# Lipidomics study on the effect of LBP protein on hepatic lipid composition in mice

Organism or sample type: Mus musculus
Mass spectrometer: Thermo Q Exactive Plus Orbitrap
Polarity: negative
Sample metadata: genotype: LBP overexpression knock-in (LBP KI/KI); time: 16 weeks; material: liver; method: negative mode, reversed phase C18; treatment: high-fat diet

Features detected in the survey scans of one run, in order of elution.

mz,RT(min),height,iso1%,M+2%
514.817,13.98,4.7e4,-,-
538.857,13.98,3.9e4,-,-
670.578,14.00,2.1e5,50,-
660.549,14.00,1.1e5,-,-
792.855,14.00,6.9e4,-,-
254.937,14.00,4.0e4,-,-
691.533,14.04,6.5e4,-,-
363.940,14.04,3.9e4,-,-
873.701,14.07,1.1e5,50,-
614.826,14.07,6.0e4,-,-
527.868,14.07,4.0e4,-,-
510.878,14.09,2.8e5,-,-
453.923,14.09,8.5e4,-,-
336.939,14.09,8.1e4,-,-
521.910,14.09,7.1e4,-,-
740.842,14.11,5.7e4,-,-
380.269,14.11,5.0e4,-,-
460.328,14.11,4.7e4,-,-
325.904,14.11,3.9e4,-,-
512.875,14.14,9.5e4,-,-
608.888,14.14,3.8e4,-,-
694.632,14.16,2.3e5,47,-
468.893,14.16,1.6e5,-,-
684.603,14.16,1.3e5,-,-
316.872,14.16,9.7e4,-,-
430.925,14.16,9.2e4,-,-
352.909,14.16,4.7e4,-,-
205.024,14.16,4.7e4,-,-
472.867,14.16,3.9e4,-,-
244.886,14.18,6.6e4,-,-
228.901,14.18,4.4e4,-,-
658.588,14.23,2.3e5,-,-
685.606,14.23,9.1e4,51,-
760.838,14.23,5.1e4,-,-
214.992,14.23,5.0e4,-,-
458.862,14.23,4.4e4,-,-
238.868,14.23,3.9e4,-,-
294.177,14.23,3.9e4,-,-
308.914,14.25,1.3e5,-,-
400.906,14.25,1.1e5,-,-
794.617,14.25,5.4e4,-,-
516.835,14.25,5.0e4,-,-
203.091,14.25,4.0e4,-,-
333.936,14.27,8.8e4,-,-
820.563,14.27,5.1e4,-,-
562.821,14.27,4.8e4,-,-
706.631,14.27,4.7e4,-,-
605.885,14.27,4.1e4,-,-
624.865,14.30,1.0e5,-,-
788.538,14.30,1.0e5,-,-
729.632,14.30,7.0e4,-,-
634.887,14.30,4.5e4,-,-
658.807,14.30,4.1e4,-,-
714.839,14.32,8.4e4,-,-
214.950,14.32,5.3e4,-,-
336.892,14.32,4.4e4,-,-
718.781,14.32,4.3e4,-,-
454.924,14.32,4.1e4,-,-
794.548,14.34,3.0e5,46,-
712.642,14.34,2.1e5,44,-
574.847,14.34,4.9e4,-,-
704.810,14.34,4.6e4,-,-
374.831,14.34,4.4e4,-,-
284.193,14.34,4.2e4,-,-
640.837,14.37,1.1e5,-,-
398.852,14.37,9.2e4,-,-
648.850,14.37,5.5e4,-,-
299.221,14.37,5.3e4,-,-
537.094,14.37,5.0e4,-,-
646.853,14.39,1.3e5,-,-
215.024,14.39,5.9e4,-,-
502.847,14.39,5.6e4,-,-
464.877,14.39,3.9e4,-,-
808.767,14.39,3.9e4,-,-
792.533,14.41,1.8e5,56,-
710.626,14.41,1.2e5,-,-
700.597,14.41,8.5e4,-,-
233.929,14.41,5.0e4,-,-
728.807,14.41,4.3e4,-,-
257.210,14.41,4.1e4,-,-
479.865,14.41,4.0e4,-,-
578.866,14.44,2.1e5,-,-
301.541,14.44,9.2e4,-,-
776.812,14.44,6.7e4,-,-
458.863,14.46,5.0e4,-,-
493.850,14.46,5.0e4,-,-
700.477,14.46,4.3e4,-,-
583.881,14.46,4.1e4,-,-
231.003,14.46,4.0e4,-,-
782.827,14.48,5.5e4,-,-
312.873,14.48,4.7e4,-,-
429.874,14.48,4.2e4,-,-
604.806,14.52,5.3e4,-,-
476.794,14.55,5.6e4,-,-
249.962,14.55,5.1e4,-,-
772.796,14.55,4.1e4,-,-
636.823,14.57,6.6e4,-,-
582.805,14.57,4.6e4,-,-
538.856,14.59,3.9e4,-,-
225.148,14.59,3.9e4,-,-
214.992,14.62,4.9e4,-,-
472.866,14.62,3.8e4,-,-
435.891,14.64,2.6e5,17,-
384.859,14.64,2.1e5,-,-
503.878,14.64,1.8e5,-,-
588.821,14.64,9.5e4,-,-
571.866,14.64,8.4e4,-,-
425.862,14.64,7.2e4,-,-
639.853,14.64,5.5e4,-,-
469.018,14.64,4.8e4,-,-
250.979,14.64,4.8e4,-,-
318.869,14.64,4.4e4,-,-
650.793,14.64,4.3e4,-,-
299.958,14.64,3.8e4,-,-
575.860,14.66,4.6e4,-,-
374.904,14.69,2.6e5,-,-
494.834,14.69,4.2e4,-,-
608.807,14.69,4.1e4,-,-
764.538,14.71,2.1e5,43,-
682.632,14.71,1.0e5,-,-
257.937,14.71,3.9e4,-,-
638.822,14.76,4.1e4,-,-
454.924,14.76,3.9e4,-,-
604.868,14.78,1.3e5,-,-
568.837,14.78,7.4e4,-,-
265.949,14.78,5.5e4,-,-
223.132,14.78,4.2e4,-,-
264.933,14.78,4.1e4,-,-
392.853,14.80,5.3e4,-,-
762.619,14.83,1.2e5,-,-
240.927,14.83,1.0e5,-,-
428.959,14.83,4.4e4,-,-
459.881,14.83,4.1e4,-,-
238.930,14.85,2.2e5,-,-
707.609,14.85,1.4e5,-,-
296.888,14.85,9.3e4,-,-
401.923,14.85,8.9e4,-,-
411.878,14.85,7.5e4,-,-
534.826,14.85,6.4e4,-,-
511.849,14.85,5.6e4,-,-
827.386,14.85,5.3e4,-,-
430.859,14.85,4.7e4,-,-
605.885,14.85,4.3e4,-,-
256.234,14.85,3.9e4,-,-
442.891,14.87,2.9e5,-,-
368.887,14.87,1.6e5,-,-
434.859,14.87,6.1e4,-,-
443.828,14.87,4.7e4,-,-
262.136,14.87,4.0e4,-,-
281.210,14.87,3.9e4,-,-
656.810,14.90,7.6e4,-,-
716.838,14.90,4.0e4,-,-
380.711,14.92,1.8e5,-,-
516.834,14.92,4.6e4,-,-
682.816,14.92,4.2e4,-,-
432.862,14.94,7.7e4,-,-
570.834,14.94,4.9e4,-,-
466.839,14.96,7.1e4,-,-
802.812,14.96,5.9e4,-,-
526.864,14.96,5.9e4,-,-
522.831,14.96,4.3e4,-,-
500.849,14.98,7.7e4,-,-
537.094,14.98,5.6e4,-,-
590.819,14.98,4.7e4,-,-
417.852,14.98,4.0e4,-,-
215.024,15.01,5.5e4,-,-
608.805,15.01,4.1e4,-,-
760.836,15.03,4.3e4,-,-
1092.299,15.05,4.1e4,-,-
520.832,15.08,1.1e5,-,-
526.849,15.08,5.1e4,-,-
388.823,15.08,5.1e4,-,-
363.940,15.08,3.9e4,-,-
366.872,15.10,4.8e4,-,-
696.647,15.12,2.3e5,43,-
1495.955,15.12,1.6e5,87,-
1446.942,15.12,4.8e4,-,-
501.367,15.12,4.0e4,-,-
848.595,15.14,7.4e4,-,-
1517.934,15.14,5.1e4,71,-
602.814,15.14,4.4e4,-,-
225.148,15.14,4.3e4,-,-
700.477,15.14,4.2e4,-,-
892.735,15.17,2.8e5,60,-
882.706,15.17,1.6e5,-,-
909.724,15.17,9.4e4,-,-
822.579,15.17,7.9e4,43,-
740.672,15.17,6.7e4,-,-
214.992,15.17,5.1e4,-,-
323.907,15.17,4.4e4,-,-
702.808,15.17,4.3e4,-,-
307.854,15.17,4.0e4,-,-
444.888,15.19,1.0e5,-,-
638.821,15.19,4.3e4,-,-
792.787,15.19,4.0e4,-,-
790.554,15.21,2.5e5,49,-
708.647,15.21,1.4e5,45,-
698.619,15.21,1.2e5,-,-
272.833,15.21,6.6e4,-,-
248.885,15.21,4.1e4,-,-
852.588,15.24,5.4e4,-,-
391.894,15.24,4.9e4,-,-
740.841,15.24,4.5e4,-,-
618.847,15.24,4.5e4,-,-
828.389,15.24,4.2e4,-,-
579.238,15.24,4.1e4,-,-
215.064,15.26,5.6e4,-,-
257.210,15.26,4.6e4,-,-
562.821,15.26,4.3e4,-,-
364.875,15.28,8.0e4,-,-
1493.938,15.30,6.6e4,84,-
1395.921,15.30,4.6e4,-,-
716.837,15.30,4.5e4,-,-
429.857,15.30,4.2e4,-,-
1443.924,15.35,1.7e5,84,49
408.807,15.37,5.1e4,-,-
283.153,15.37,4.0e4,-,-
260.770,15.40,2.9e5,-,-
356.700,15.40,2.8e5,-,-
446.637,15.40,2.3e5,-,-
1605.913,15.40,1.9e5,80,45
266.762,15.40,1.4e5,-,-
1547.879,15.40,7.9e4,-,-
1531.904,15.40,7.7e4,-,-
1597.868,15.40,7.2e4,-,-
1599.889,15.40,6.4e4,62,-
358.698,15.40,6.3e4,-,-
361.989,15.40,6.0e4,-,-
1614.862,15.40,5.0e4,133,-
299.000,15.40,4.5e4,-,-
209.116,15.40,4.4e4,-,-
295.153,15.40,4.2e4,-,-
344.711,15.40,4.1e4,-,-
502.134,15.40,4.1e4,-,-
1485.908,15.40,4.0e4,100,-
266.019,15.40,3.9e4,-,-
264.765,15.42,2.3e5,-,-
1527.895,15.42,1.2e5,75,56
1673.898,15.42,8.9e4,102,-
1554.909,15.42,6.7e4,-,-
887.525,15.42,6.7e4,89,-
1595.883,15.42,5.7e4,-,-
317.828,15.42,5.6e4,-,-
1742.889,15.42,5.3e4,-,-
919.706,15.42,4.9e4,-,-
227.163,15.42,4.3e4,-,-
231.122,15.42,4.1e4,-,-
215.867,15.42,3.9e4,-,-
262.805,15.44,6.4e4,-,-
764.574,15.44,5.5e4,-,-
238.868,15.44,4.6e4,-,-
280.936,15.44,4.4e4,-,-
289.164,15.44,4.3e4,-,-
281.210,15.44,4.3e4,-,-
265.849,15.44,4.3e4,-,-
229.179,15.44,4.1e4,-,-
499.326,15.44,3.8e4,-,-
253.143,15.47,5.4e4,-,-
223.026,15.47,4.2e4,-,-
350.123,15.49,8.0e4,-,-
1631.926,15.49,7.7e4,-,-
900.626,15.49,7.3e4,49,-
556.877,15.49,5.3e4,-,-
1555.913,15.49,4.0e4,-,-
846.481,15.49,3.9e4,-,-
807.620,15.49,3.9e4,-,-
1563.941,15.51,1.6e5,80,63
448.636,15.51,1.3e5,-,-
214.143,15.51,6.9e4,-,-
247.808,15.51,6.7e4,-,-
1553.905,15.51,4.9e4,-,-
200.938,15.51,4.1e4,-,-
470.869,15.51,4.0e4,-,-
223.132,15.51,4.0e4,-,-
804.568,15.53,9.8e4,-,-
279.855,15.53,6.9e4,-,-
472.333,15.53,6.0e4,-,-
700.478,15.53,4.9e4,-,-
262.136,15.53,4.7e4,-,-
375.841,15.53,4.1e4,-,-
493.239,15.56,5.4e4,-,-
214.998,15.58,1.3e5,-,-
240.869,15.58,6.1e4,-,-
636.824,15.58,5.2e4,-,-
214.992,15.58,4.9e4,-,-
734.825,15.58,4.5e4,-,-
634.820,15.58,4.2e4,-,-
388.823,15.58,4.1e4,-,-
566.900,15.58,4.0e4,-,-
296.229,15.58,4.0e4,-,-
537.897,15.58,4.0e4,-,-
232.913,15.58,4.0e4,-,-
248.055,15.58,3.9e4,-,-
1499.985,15.60,1.7e5,79,38
357.875,15.60,7.4e4,-,-
1521.963,15.60,5.6e4,112,-
576.860,15.60,5.1e4,-,-
434.859,15.60,5.0e4,-,-
502.847,15.60,4.7e4,-,-
592.833,15.60,4.3e4,-,-
454.843,15.60,3.9e4,-,-
578.866,15.63,1.5e5,-,-
724.868,15.63,8.5e4,-,-
298.885,15.63,6.4e4,-,-
624.864,15.63,5.2e4,-,-
792.855,15.63,4.6e4,-,-
692.851,15.63,4.6e4,-,-
257.937,15.63,4.3e4,-,-
537.094,15.63,4.2e4,-,-
714.839,15.65,5.0e4,-,-
256.861,15.65,4.0e4,-,-
566.834,15.65,4.0e4,-,-
209.080,15.65,3.8e4,-,-
375.875,15.67,7.9e4,-,-
656.808,15.67,5.7e4,-,-
366.872,15.67,4.3e4,-,-
323.907,15.67,4.3e4,-,-
284.193,15.67,3.9e4,-,-
1397.939,15.69,5.7e4,127,-
845.478,15.69,5.1e4,-,-
1445.938,15.72,1.5e5,82,-
763.572,15.72,1.0e5,62,31
1514.932,15.72,5.0e4,-,-
317.158,15.72,4.5e4,-,-
379.080,15.72,4.3e4,-,-
266.149,15.74,1.9e5,-,-
1607.928,15.74,1.9e5,78,44
377.083,15.74,1.2e5,-,-
1529.910,15.74,1.1e5,110,62
1533.919,15.74,7.5e4,-,-
1599.884,15.74,6.4e4,-,-
315.831,15.74,6.1e4,-,-
1550.894,15.74,5.9e4,-,-
376.888,15.74,4.4e4,-,-
264.765,15.76,2.6e5,-,-
252.776,15.76,2.2e5,-,-
254.773,15.76,1.7e5,-,-
266.762,15.76,9.1e4,-,-
1675.914,15.76,8.8e4,-,-
201.939,15.76,6.7e4,-,-
298.853,15.76,6.5e4,-,-
1556.923,15.76,6.1e4,82,-
214.949,15.76,5.9e4,-,-
469.018,15.76,5.6e4,-,-
513.376,15.76,5.0e4,-,-
562.145,15.76,4.7e4,-,-
587.687,15.79,9.4e4,-,-
358.698,15.79,8.3e4,-,-
299.184,15.79,6.0e4,-,-
272.796,15.79,5.9e4,-,-
229.935,15.79,5.7e4,-,-
447.638,15.79,5.6e4,-,-
888.527,15.79,5.0e4,-,-
227.163,15.79,4.1e4,-,-
301.542,15.79,4.0e4,-,-
299.000,15.79,4.0e4,-,-
283.776,15.79,4.0e4,-,-
380.269,15.81,7.6e4,-,-
312.224,15.81,7.6e4,-,-
208.063,15.81,7.2e4,-,-
324.252,15.81,5.3e4,-,-
255.820,15.81,4.5e4,-,-
1497.968,15.83,2.9e5,77,-
1566.956,15.83,7.7e4,-,-
215.067,15.83,6.7e4,-,-
385.936,15.83,4.8e4,-,-
493.849,15.83,4.7e4,-,-
1501.996,15.85,8.7e4,65,-
746.483,15.85,5.5e4,-,-
579.238,15.85,4.7e4,-,-
566.834,15.85,4.4e4,-,-
317.828,15.85,4.3e4,-,-
498.846,15.88,4.7e4,-,-
575.860,15.88,4.3e4,-,-
216.005,15.90,1.8e5,-,-
215.024,15.90,7.1e4,-,-
500.823,15.90,5.5e4,-,-
724.868,15.90,5.5e4,-,-
636.823,15.90,4.5e4,-,-
580.863,15.90,4.3e4,-,-
443.862,15.92,9.0e4,-,-
640.837,15.92,5.2e4,-,-
714.839,15.92,5.1e4,-,-
502.846,15.92,4.9e4,-,-
429.857,15.92,4.1e4,-,-
624.864,15.92,4.0e4,-,-
327.904,15.92,3.9e4,-,-
507.872,15.95,9.8e4,-,-
330.865,15.95,4.8e4,-,-
265.949,15.95,4.7e4,-,-
248.054,15.95,4.6e4,-,-
436.892,15.95,4.4e4,-,-
521.910,15.95,4.3e4,-,-
214.013,15.95,4.2e4,-,-
847.754,15.97,2.2e5,-,-
837.725,15.97,1.5e5,-,-
401.120,15.97,7.9e4,-,-
443.828,15.97,5.7e4,-,-
570.833,15.97,4.8e4,-,-
411.878,15.99,5.0e4,-,-
